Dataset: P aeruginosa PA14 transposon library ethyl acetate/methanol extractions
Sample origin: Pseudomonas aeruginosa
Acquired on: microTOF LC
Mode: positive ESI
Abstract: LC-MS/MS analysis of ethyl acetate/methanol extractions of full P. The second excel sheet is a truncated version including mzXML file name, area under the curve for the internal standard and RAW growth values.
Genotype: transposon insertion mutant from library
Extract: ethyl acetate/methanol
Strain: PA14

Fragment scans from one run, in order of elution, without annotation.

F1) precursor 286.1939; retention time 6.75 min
186.058 100
175.062 65
188.072 19
187.058 16
146.063 12
176.071 12
198.090 11
202.086 10
184.067 9
214.085 9
284.330 9
159.074 9
147.065 8
118.069 7
184.128 7
148.070 6
200.075 6
232.130 6
174.055 6
160.078 6
201.077 5
171.075 5

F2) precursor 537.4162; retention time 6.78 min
535.358 100
395.308 73
340.326 66
163.100 59
216.121 59
258.147 48
189.126 43
260.169 39
318.795 38
324.189 36

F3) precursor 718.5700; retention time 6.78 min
577.516 100
578.518 35
239.239 19
575.512 13
265.255 9
151.150 9
282.282 9
109.107 8
97.104 6
284.277 6
309.296 6
155.014 6
579.558 6
83.066 5
419.231 5
313.272 5
191.183 5
263.190 5
412.407 5
247.236 5
225.200 4
627.261 4

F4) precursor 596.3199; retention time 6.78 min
497.282 100
296.205 85
153.123 77
517.372 65
336.305 62
339.092 62
255.237 60
326.304 60
439.249 52
548.430 52
562.445 52
310.205 47
498.284 47

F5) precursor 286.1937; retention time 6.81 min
175.062 100
186.054 67
188.069 47
200.070 38
146.067 34
101.037 24
160.070 20
174.055 20
159.063 19
95.086 19
176.075 18
184.076 18
158.060 15
202.085 14

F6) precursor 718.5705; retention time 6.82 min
577.520 100
578.515 41
239.238 10
282.276 9
265.246 7
579.531 7
283.281 7
575.489 6
181.165 5
313.258 5
95.086 5
97.104 5
67.066 5
393.232 5
135.120 5
297.110 5
69.069 4
266.259 4
340.278 4
455.303 4
85.102 4
164.152 4

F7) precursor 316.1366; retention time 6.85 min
260.058 100
262.056 35
314.214 19
175.068 19
119.094 18
301.234 13
197.094 13
300.094 13
300.230 13
156.015 11
145.099 11
298.290 10
230.153 10
95.048 10
154.013 10
103.058 9
123.079 9
245.065 9
107.063 8
159.071 8
257.042 8
135.090 8

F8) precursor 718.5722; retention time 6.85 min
577.517 100
578.520 35
239.244 16
339.284 12
265.256 12
313.276 10
97.102 5
95.086 5
575.503 5
121.102 5
151.157 5
81.070 4
282.280 4
283.281 4
247.245 4
280.264 4
310.215 4
360.305 4
444.285 4
579.539 3
237.226 3
219.214 3

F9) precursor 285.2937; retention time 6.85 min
186.056 100
175.063 30
188.069 16
202.087 12
187.056 11
201.084 11
200.073 7
158.077 7
159.054 7
176.067 6
178.055 6
215.100 6
172.076 6
159.844 5
199.101 5
146.076 5
283.138 4
173.081 4
175.834 4
95.086 4
174.059 4
212.073 4

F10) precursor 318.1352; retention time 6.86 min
260.061 100
316.124 88
316.256 60
262.063 37
184.076 25
300.092 23
300.238 22
79.057 17
286.106 17
90.034 16
261.068 16
91.052 14
161.079 14
135.119 13
154.019 13
273.146 13
315.212 13
126.015 12
100.992 12
159.071 12
114.011 12
119.083 12

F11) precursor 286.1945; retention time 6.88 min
186.057 100
175.063 60
146.060 31
188.071 24
187.064 18
147.068 16
201.080 13
162.055 12
172.073 9
200.093 9
202.082 8
156.079 7
171.066 7
199.124 7
157.076 7
149.135 6
106.066 6
189.071 6
104.051 6
159.072 6
284.180 5
184.084 5

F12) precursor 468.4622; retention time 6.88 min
368.351 100
311.291 64
369.352 22
328.322 12
429.736 8
175.007 8
140.069 8
429.339 8
166.166 8
102.091 7
172.119 7
286.031 6
430.278 6
123.115 6
171.993 6
186.131 6
284.201 6
427.295 6
441.937 6
385.284 5
426.281 5
103.084 5

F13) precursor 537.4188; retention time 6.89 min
260.158 100
358.384 96
165.125 84
535.339 76
497.288 71
189.117 67
497.387 64
160.078 56
174.047 53
453.468 51
269.148 49
389.273 47
481.286 47
498.312 47
158.100 42
535.458 29

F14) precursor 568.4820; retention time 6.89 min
368.351 100
311.293 30
369.356 19
312.307 17
81.070 12
123.122 9
286.182 9
202.140 7
368.139 7
371.219 7
95.086 6
288.266 6
368.454 6
109.104 6
84.076 5
328.318 5
450.419 5
339.103 5
394.383 5
323.042 4
565.380 4
227.098 4

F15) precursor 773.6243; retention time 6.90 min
219.176 100
220.181 27
511.348 13
453.268 11
270.194 7
184.076 6
340.196 6
425.321 6
201.171 6
688.283 5
509.347 5
203.143 5
413.210 5
715.486 5
286.192 5
377.344 4
401.325 4
407.233 4
454.283 4
658.448 4
260.220 4
235.101 4

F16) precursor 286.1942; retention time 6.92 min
175.064 100
186.057 78
146.062 55
188.075 25
187.062 25
176.065 22
200.072 20
147.072 18
174.051 15
189.078 15
202.093 13
158.068 9
172.078 8
284.334 7
201.073 7
130.070 6
159.071 6
204.093 6
131.068 6
171.892 6
157.108 6
199.052 6

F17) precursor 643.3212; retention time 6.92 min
260.168 100
283.256 98
281.126 76
254.158 74
355.326 74
331.390 71
640.225 71
605.503 67
285.277 64
127.057 62
219.177 62
250.201 62
587.230 62
313.288 60
261.125 57
259.090 55
73.033 50
375.168 50
390.280 50
641.433 50
309.116 45
322.355 45

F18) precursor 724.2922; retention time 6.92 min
683.235 100
685.235 56
684.241 37
667.198 13
686.234 13
721.356 13
359.048 11
668.202 10
685.449 9
722.363 8
361.060 8
415.112 8
263.086 6
279.120 6
669.190 5
579.548 4
627.166 4
628.166 4
399.081 4
241.190 4
652.182 4
670.200 4

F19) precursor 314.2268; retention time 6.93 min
175.063 100
146.062 67
186.046 54
224.101 51
296.341 49
256.164 46
262.043 46
199.052 44
147.064 43
184.072 37
172.085 36
226.090 36
212.105 34
189.071 33
159.063 30
296.199 30
312.200 30
188.081 24
312.369 21

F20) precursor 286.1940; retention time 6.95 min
175.063 100
186.058 77
188.072 41
146.063 24
158.060 22
187.061 20
176.067 18
190.091 11
258.178 10
174.055 9
210.841 8
147.080 8
214.086 8
201.081 8
202.085 8
212.101 8
128.050 7
200.070 6
203.093 6
135.120 6
145.053 5
199.102 5

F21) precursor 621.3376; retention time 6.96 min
223.053 100
509.185 94
279.118 64
453.122 43
565.246 31
215.146 27
510.189 26
335.176 26
224.056 25
271.210 24
241.064 23
147.118 22
297.124 21
175.021 16
280.117 16
397.061 15
193.047 15
243.177 14
267.113 12
454.127 10
295.067 10
619.405 10

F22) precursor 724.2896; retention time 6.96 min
683.232 100
684.234 46
685.233 36
686.242 21
721.349 17
669.202 12
417.116 11
667.199 11
685.441 10
493.147 9
435.122 9
627.179 9
279.121 9
722.351 8
611.133 8
415.112 8
549.226 7
397.104 7
401.057 7
123.129 7
437.088 7
637.294 6

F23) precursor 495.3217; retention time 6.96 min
493.293 100
147.118 92
287.175 86
120.086 75
260.159 75
307.148 75
396.386 64
493.486 44

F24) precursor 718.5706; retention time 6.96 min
577.522 100
578.527 35
339.284 22
282.277 19
579.536 18
216.065 14
489.953 14
308.305 13
109.097 10
119.089 10
121.099 10
123.122 10
265.255 9
311.286 9
313.277 9
146.107 8
683.227 8
167.187 8
428.337 8
560.497 7
714.482 7
259.162 7

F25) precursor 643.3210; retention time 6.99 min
283.273 100
260.159 93
232.091 85
483.415 67
95.086 57
357.336 57
270.185 54
343.142 54
623.325 48
375.176 46
304.181 44
261.126 39
641.356 39
272.179 37
413.263 37
312.300 24

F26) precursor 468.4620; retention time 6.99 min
368.353 100
311.294 80
102.092 26
369.362 26
312.300 24
328.312 20
329.326 11
184.171 9
384.273 7
405.024 6
85.067 6
220.955 6
247.196 5
161.136 5
267.269 5
123.126 5
128.108 5
412.382 5
97.104 5
258.055 5
260.159 5
424.074 4

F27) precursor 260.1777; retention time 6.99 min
175.065 100
188.069 31
186.059 25
176.068 21
258.140 21
147.069 18
200.071 14
189.082 10
146.061 9
184.076 9
161.039 8
159.072 6
148.078 5

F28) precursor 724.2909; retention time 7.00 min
683.232 100
685.232 24
684.230 19
667.203 16
686.236 10
669.196 8
359.049 7
415.102 6
433.111 6
629.166 5
399.086 5
335.020 5
241.198 5
333.029 4
685.448 4
263.087 3
417.104 3
360.052 3
361.050 3
279.124 3
627.173 3
668.206 3

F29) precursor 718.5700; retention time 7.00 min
577.519 100
578.530 37
95.086 24
265.248 19
239.237 14
683.269 13
282.277 13
308.298 13
575.505 12
81.070 9
83.085 9
109.108 9
139.113 9
97.104 8
579.516 8
257.247 7
288.202 7
321.281 7
135.116 7
661.151 7
684.244 7
351.098 6

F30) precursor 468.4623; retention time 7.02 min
368.352 100
311.296 54
328.321 15
369.357 12
312.294 11
102.094 6
329.328 5
466.432 5
184.171 5
369.229 4
258.045 3
246.185 3
137.135 3
207.210 3
267.269 3
268.030 3
286.182 3
429.287 3
128.101 3
139.082 3
412.387 3
425.348 3
